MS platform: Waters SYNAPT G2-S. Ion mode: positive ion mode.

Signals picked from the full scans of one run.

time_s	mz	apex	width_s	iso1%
576	664.513	3.5e2	28	-
576	247.164	3.4e2	63	-
576	178.123	3.4e2	123	-
576	136.087	3.1e2	70	-
576	152.082	3.1e2	23	-
576	361.147	3.0e2	64	-
576	165.103	2.9e2	48	-
576	302.080	2.8e2	39	-
576	263.126	2.6e2	72	-
576	307.152	2.5e2	88	-
576	325.238	2.2e2	15	-
576	155.154	2.1e2	94	-
579	350.254	6.3e2	48	-
579	797.742	6.0e2	43	-
579	160.097	5.8e2	59	-
579	261.147	5.2e2	56	-
579	104.071	5.0e2	87	-
579	279.157	3.9e2	79	-
579	277.177	3.8e2	59	-
579	121.040	3.7e2	64	-
579	335.254	3.7e2	32	-
579	329.229	3.6e2	60	-
579	304.299	3.3e2	33	-
579	126.079	3.3e2	24	-
579	349.184	2.2e2	51	-
579	305.173	1.7e2	75	-
584	250.178	1.0e3	24	-
584	383.278	4.6e2	20	-
584	151.123	3.6e2	94	-
584	201.112	3.3e2	47	-
584	361.245	3.2e2	96	-
584	191.118	3.0e2	41	-
584	199.094	3.0e2	39	-
584	192.138	2.5e2	28	-
584	132.079	2.4e2	67	-
584	817.672	2.4e2	32	-
584	561.356	2.1e2	36	-
584	139.123	2.0e2	122	-
587	109.076	5.3e2	122	-
587	146.981	4.8e2	111	-
